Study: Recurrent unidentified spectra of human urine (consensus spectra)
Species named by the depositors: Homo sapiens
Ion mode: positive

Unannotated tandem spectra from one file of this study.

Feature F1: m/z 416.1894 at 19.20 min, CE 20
strong (>30%): 363.142 159.116
medium (5-30%): 205.121 299.126 317.137 199.111 345.132 281.116 327.121 271.131
weak (<5%): 201.126 283.131 141.018 227.105 253.121

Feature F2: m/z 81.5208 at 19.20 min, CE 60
strong (>30%): 63.943
medium (5-30%): 56.965 67.042
weak (<5%): 64.942 53.039

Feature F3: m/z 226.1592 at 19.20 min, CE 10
strong (>30%): 226.159
weak (<5%): 203.042 185.032 208.169 202.038 184.986 184.028 161.970 180.175 143.959 198.021 203.023 198.185 208.009 208.043

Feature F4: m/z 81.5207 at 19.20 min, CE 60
strong (>30%): 63.943
medium (5-30%): 56.965 67.042
weak (<5%): 64.942 53.039 54.034

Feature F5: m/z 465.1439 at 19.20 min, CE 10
strong (>30%): 465.143

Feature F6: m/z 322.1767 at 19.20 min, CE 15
strong (>30%): 322.177
medium (5-30%): 304.166 305.151
weak (<5%): 183.077 281.011 281.050 260.152 299.022 205.086 258.074 305.174 287.139 299.061 100.076 277.096 252.056 232.121 146.060 263.039 304.065 259.145 277.155

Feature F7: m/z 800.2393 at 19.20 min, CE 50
strong (>30%): 385.143 339.138
medium (5-30%): 231.065 169.064 386.147 170.072 141.069 171.080 215.070 187.075 185.059 85.028 340.141 312.114 297.091 311.106 141.018
weak (<5%): 203.070 157.064 216.078 159.080 143.085

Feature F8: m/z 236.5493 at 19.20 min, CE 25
strong (>30%): 171.081
medium (5-30%): 98.975 116.986 172.084 190.986 176.972 170.997 172.976 217.086 213.080 179.070 104.071 128.986 56.965
weak (<5%): 213.021 208.014 97.028 189.007 213.923 190.003 135.080 146.031

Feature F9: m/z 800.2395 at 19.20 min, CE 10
strong (>30%): 431.148 385.143
medium (5-30%): 800.239 624.207 432.152 448.175 386.146 589.169
weak (<5%): 413.138 194.065 625.210

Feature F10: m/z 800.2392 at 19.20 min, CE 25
strong (>30%): 385.143
medium (5-30%): 386.146
weak (<5%): 431.148 141.018 339.138

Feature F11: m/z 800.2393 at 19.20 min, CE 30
strong (>30%): 385.143
medium (5-30%): 386.147 339.138
weak (<5%): 231.065 141.018

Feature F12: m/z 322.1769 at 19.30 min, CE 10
strong (>30%): 322.177
medium (5-30%): 281.011 304.167 299.021 277.096
weak (<5%): 299.079 281.047 298.869 258.073 290.109 134.066 248.805 86.971 223.846 300.026 97.108 92.871 65.983

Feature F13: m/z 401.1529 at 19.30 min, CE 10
strong (>30%): 401.152
medium (5-30%): 392.748 384.235
weak (<5%): 393.250 321.189 384.737 356.095 133.085 221.138 225.146

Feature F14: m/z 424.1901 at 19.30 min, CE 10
strong (>30%): 424.190
weak (<5%): 293.185 401.021 383.010 249.110 401.992 299.105 372.192 402.023 213.147 231.064 231.158 195.137 265.106 247.093

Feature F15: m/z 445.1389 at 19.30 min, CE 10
strong (>30%): 445.139
weak (<5%): 385.117 287.117 429.280 269.139 137.968 369.097 201.847 307.071 417.083 230.743 278.969 312.822 322.101 342.133 259.714 195.036 79.986 74.068 51.963 144.034 353.123

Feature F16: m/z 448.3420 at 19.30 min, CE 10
strong (>30%): 448.342
weak (<5%): 273.076 219.138 407.033 255.159 237.148 425.043

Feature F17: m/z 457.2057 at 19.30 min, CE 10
strong (>30%): 457.205 281.173
weak (<5%): 263.164 429.124 281.045 439.089 281.137 431.080 271.053 82.971 347.209

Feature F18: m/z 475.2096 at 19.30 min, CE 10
strong (>30%): 475.209
medium (5-30%): 447.204
weak (<5%): 457.247 207.092 280.055 69.028 78.067 351.983 227.125 222.910 194.960 368.243 289.212 329.865 240.296 193.190 159.810 97.067 292.734

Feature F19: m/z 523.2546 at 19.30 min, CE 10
strong (>30%): 523.255
weak (<5%): 329.211 460.654 91.061 335.322 68.898 179.046 354.316 388.716 421.372 91.021 74.950

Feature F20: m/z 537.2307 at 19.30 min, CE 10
strong (>30%): 537.230 361.198
medium (5-30%): 178.228
weak (<5%): 238.866 514.795 140.062 124.018 223.072 172.798 158.070 116.849 207.836 164.869 164.158 261.761 58.073 429.824 77.946 472.334

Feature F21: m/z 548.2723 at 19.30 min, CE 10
strong (>30%): 548.273
weak (<5%): 345.182 530.928 218.828 278.133 386.274 350.431 300.129 245.826 221.038 305.907 379.457 196.988 327.772

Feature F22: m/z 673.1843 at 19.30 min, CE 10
strong (>30%): 673.184
medium (5-30%): 593.228 178.227 293.218 497.254 497.207 382.683 413.256
weak (<5%): 350.094 189.047 531.165 465.737 429.193 366.280 659.140 305.082 578.178 260.865 579.286 242.048 268.735

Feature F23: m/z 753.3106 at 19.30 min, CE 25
strong (>30%): 577.278
medium (5-30%): 379.129 452.193 464.218
weak (<5%): 74.071

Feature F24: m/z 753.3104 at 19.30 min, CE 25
strong (>30%): 577.278
medium (5-30%): 464.220 379.129 452.193 178.227
weak (<5%): 74.071 577.225 554.055 556.987 727.523 725.257 255.009 206.038 55.995 672.318 431.880 239.232 223.285

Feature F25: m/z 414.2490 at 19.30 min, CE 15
strong (>30%): 414.249
weak (<5%): 178.228 200.054 238.188 319.154 239.066 334.200 238.079 396.180 327.156 190.208 278.232 289.101 322.938 379.927 261.998 293.185 268.865 404.659 289.926 68.072 226.962

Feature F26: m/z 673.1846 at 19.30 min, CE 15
strong (>30%): 673.185 593.227
medium (5-30%): 283.086 447.062 301.096 429.056 632.128 261.135 158.110 62.982 577.162 266.827 653.289 225.071 307.118 608.055 354.885
weak (<5%): 371.673 115.015 157.051 259.001

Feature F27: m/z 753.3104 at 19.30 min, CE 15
strong (>30%): 577.278
medium (5-30%): 753.311
weak (<5%): 464.219 577.224 640.250 745.773 243.176 494.099 396.487 687.315 59.068 401.332 88.096 119.049 99.022 525.812 301.142

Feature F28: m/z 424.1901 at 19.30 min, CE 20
strong (>30%): 424.190 299.105
medium (5-30%): 293.185 168.100 321.180 247.107
weak (<5%): 180.100 372.191 300.109 132.010 247.093 249.110 212.073 383.010 275.174 401.021 294.189 303.170 248.096 281.095 223.095 322.184

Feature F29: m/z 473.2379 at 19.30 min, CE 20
strong (>30%): 305.186 473.232 169.061
medium (5-30%): 297.168 251.128 180.102
weak (<5%): 297.124 297.074 377.092 411.239 297.204 359.089 315.148 130.050

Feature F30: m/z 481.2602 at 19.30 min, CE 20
strong (>30%): 481.263
medium (5-30%): 305.174
weak (<5%): 465.100 356.134 357.040 381.817 431.696 229.978 126.156 223.196 81.929 394.792 243.768

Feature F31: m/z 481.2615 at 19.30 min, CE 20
strong (>30%): 481.263
medium (5-30%): 305.174
weak (<5%): 305.136 438.012 152.834 432.015 97.061 386.856 407.421 254.993 410.355 347.247 271.314 76.941 152.116 158.870

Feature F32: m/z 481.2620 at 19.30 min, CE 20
strong (>30%): 481.262
weak (<5%): 305.173 178.225 306.096 386.707 293.295 305.136 69.900 359.734 53.891 355.393 77.908 69.003 463.194 108.103 336.650 65.036

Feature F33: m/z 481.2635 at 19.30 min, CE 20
strong (>30%): 481.263
weak (<5%): 305.066 305.173 323.042 356.134 180.102 400.786 305.034 158.801 287.326 304.029 409.070 86.881 141.150 272.939 55.893 148.188 259.154 222.972 166.139 94.035 110.053

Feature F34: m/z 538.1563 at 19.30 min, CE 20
strong (>30%): 191.053 362.203
medium (5-30%): 361.199 90.037 299.135 343.712 498.539
weak (<5%): 153.818 301.179 262.893 151.122 393.232 382.844 208.154 531.446 102.976 224.011 63.009 392.013 369.184 88.011 116.054

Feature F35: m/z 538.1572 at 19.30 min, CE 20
strong (>30%): 191.053 362.202
medium (5-30%): 361.198 90.037 178.229 154.069
weak (<5%): 344.115 533.284 469.195 507.261 515.890 305.359 359.077

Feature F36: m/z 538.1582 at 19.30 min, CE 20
strong (>30%): 191.053 362.203
medium (5-30%): 361.200 90.037 194.957
weak (<5%): 442.298 380.658 154.069 174.811 386.143 483.502 229.931 184.839 354.979 399.422 51.026 521.638 382.831 392.917 53.923

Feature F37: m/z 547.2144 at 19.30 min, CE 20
strong (>30%): 293.139 197.081
medium (5-30%): 185.081 371.183 389.089 371.063 212.048 133.086
weak (<5%): 213.051 61.040 547.213 472.229 308.092 261.112 179.049 89.060 303.057

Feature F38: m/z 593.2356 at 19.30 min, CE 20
strong (>30%): 303.171 292.119 468.151
medium (5-30%): 180.102 417.202 291.171 178.225 355.069
weak (<5%): 62.062 67.034 501.486 98.899 243.960 381.027 525.891 498.563 201.971 76.928

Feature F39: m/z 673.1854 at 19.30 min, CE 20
strong (>30%): 593.228 283.086 447.064 301.096
medium (5-30%): 673.181 429.055 367.108 465.074 437.113 377.092 593.176
weak (<5%): 591.214 355.123 639.418 77.925 510.582 577.594 310.080 105.846 471.689 328.080 634.513

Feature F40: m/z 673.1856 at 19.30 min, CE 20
strong (>30%): 593.228 283.086 447.064 301.097
medium (5-30%): 429.053 673.186 367.108 497.248 465.077 497.208 591.212 246.730 143.164 618.567 241.039 573.092 340.089 100.057 363.042 75.033 359.798
weak (<5%): 407.024

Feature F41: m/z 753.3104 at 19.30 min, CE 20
strong (>30%): 577.278
medium (5-30%): 464.219
weak (<5%): 640.250

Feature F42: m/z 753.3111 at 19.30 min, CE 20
strong (>30%): 577.278
medium (5-30%): 178.228
weak (<5%): 82.991 522.400 85.992 626.775 520.293 182.022 196.215 560.031 283.800 227.119 131.962

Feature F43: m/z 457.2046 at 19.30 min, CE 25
strong (>30%): 281.172
weak (<5%): 281.078 377.104 263.164 178.226

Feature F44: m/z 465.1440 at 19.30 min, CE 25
strong (>30%): 465.143
weak (<5%): 289.141 321.101 271.205 219.212 447.325 437.091 416.991 271.939 272.701 455.017

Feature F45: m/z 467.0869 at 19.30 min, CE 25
strong (>30%): 309.065 291.055 265.075 291.121
medium (5-30%): 291.157 247.065 283.086 291.089 351.077 238.152 273.043 363.075 178.983 219.138 309.099 307.086 335.081 178.228 220.142 237.148 407.066 255.160

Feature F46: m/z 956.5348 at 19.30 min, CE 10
strong (>30%): 956.532
medium (5-30%): 677.897 250.181 510.468 403.900 206.264 515.333 310.055 781.642 290.297 712.442 95.932 672.452 67.002 239.117 120.952 235.959 332.125
weak (<5%): 350.337 355.937 306.968 92.889

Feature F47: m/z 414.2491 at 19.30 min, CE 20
strong (>30%): 414.249
medium (5-30%): 239.066
weak (<5%): 200.054 238.079 166.087 238.188 271.166 237.075 237.186 310.345 348.997 221.003 77.068 293.187 351.193 80.029 165.959 306.731 196.842 154.117 82.884

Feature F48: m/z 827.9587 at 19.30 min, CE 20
strong (>30%): 229.151 286.173
medium (5-30%): 513.301 399.257 827.960 155.077 331.159 287.176 313.147 230.154 685.374 444.242 628.832 713.883
weak (<5%): 70.061 685.874 626.385 416.247 629.331 714.385 86.092 426.232

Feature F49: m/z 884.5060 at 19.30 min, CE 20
strong (>30%): 884.507
medium (5-30%): 677.405 175.119 369.214 782.399
weak (<5%): 636.070 336.748 596.133 458.773 683.394 275.844 463.167 332.660 260.310 282.904 249.990 856.502 524.197 783.131 451.022 164.070 252.180

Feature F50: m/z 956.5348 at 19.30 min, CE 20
strong (>30%): 956.533 175.119 677.401
medium (5-30%): 331.162 677.902 313.150 233.791 847.429 278.886 825.363 259.141 861.363 427.148 946.358 88.019 54.024 123.144 100.871 263.942 170.029 686.955
weak (<5%): 182.178

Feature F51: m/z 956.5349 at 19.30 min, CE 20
strong (>30%): 956.534
medium (5-30%): 175.119 677.403 677.906 178.227 259.140 646.691 766.952 655.812 513.597 486.307 276.167 235.135 229.783 365.902 796.055 706.664 338.959

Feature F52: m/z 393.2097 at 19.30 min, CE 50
strong (>30%): 393.210
medium (5-30%): 159.117 103.039
weak (<5%): 120.081 189.091 89.060 165.091 73.029 86.096 69.033 133.101 313.078 166.087 190.146 115.021 99.977

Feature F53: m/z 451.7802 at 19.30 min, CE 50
strong (>30%): 89.059 275.059
medium (5-30%): 317.069 133.085 293.069 87.044 247.064 101.059 73.028 175.043 193.053 145.086 276.062
weak (<5%): 57.033 133.100 56.964 275.162 269.190 318.072 171.116 90.062 335.080

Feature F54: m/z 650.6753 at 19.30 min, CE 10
strong (>30%): 650.675
medium (5-30%): 178.226 373.942 334.884 236.057 332.852 562.030 191.190 398.967 110.133 527.290 631.524 75.048 569.906

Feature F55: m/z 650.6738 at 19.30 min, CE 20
strong (>30%): 650.674
weak (<5%): 645.335 640.670 175.119 645.005 474.120 636.666 644.674 641.340 635.999 475.119 220.761 641.005 507.861 136.139 562.987 176.784 252.041 361.715 153.064 55.018 190.149

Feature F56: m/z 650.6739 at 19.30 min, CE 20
strong (>30%): 650.674
weak (<5%): 641.006 645.003 640.675 252.040 175.119 246.094 636.340 294.782 421.457 63.903 321.141 399.227 634.762 98.995 474.116 299.322 115.964 327.243 80.047 55.942 305.357

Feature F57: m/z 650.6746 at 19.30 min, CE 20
strong (>30%): 650.675
medium (5-30%): 644.677 645.335 645.006 641.005 640.682 175.119 135.118 602.692 641.347 315.786 636.336 334.664 415.462 241.948 58.992 451.259 446.160 479.772 458.147 323.657 161.833

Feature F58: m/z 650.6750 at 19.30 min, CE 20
strong (>30%): 650.676
medium (5-30%): 645.007
weak (<5%): 175.120 474.124 635.995 645.334 196.768 622.108 635.007 609.636 465.207 105.954 184.036

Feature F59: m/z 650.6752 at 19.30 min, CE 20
strong (>30%): 650.674
medium (5-30%): 474.120 645.005
weak (<5%): 475.124 331.968 644.669 361.877 367.670 443.505 68.926 181.945 571.198 278.010 302.719 176.202 103.092 296.158 85.027 102.037 64.918

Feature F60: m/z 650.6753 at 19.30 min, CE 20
strong (>30%): 650.676
weak (<5%): 644.677 175.118 645.002 598.031 354.023 112.088 97.969 261.099 533.813 162.824 284.137 180.787 224.027 280.200 112.043 52.055 66.039 268.193

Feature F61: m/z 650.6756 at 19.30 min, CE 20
strong (>30%): 650.675
medium (5-30%): 641.009 474.123 645.005
weak (<5%): 636.002 640.673 645.341 463.394 304.262 209.788 55.024 625.831 139.918 487.686 591.773 188.221 598.729 130.911

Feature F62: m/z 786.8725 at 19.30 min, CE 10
strong (>30%): 274.092 292.103
medium (5-30%): 275.096 293.107 601.312 673.832 454.156 674.334
weak (<5%): 256.083 530.290 126.055 714.344 755.140 207.957 614.228 391.067 730.327 729.216 343.944 450.554 133.129

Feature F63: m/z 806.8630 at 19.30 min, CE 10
strong (>30%): 274.093 292.103
medium (5-30%): 275.095 803.010 592.419 91.939 237.740 56.891 408.969 459.314 196.952 718.300 494.365 355.254 56.947 368.117 282.034 750.013 634.049 135.970
weak (<5%): 133.122 95.078
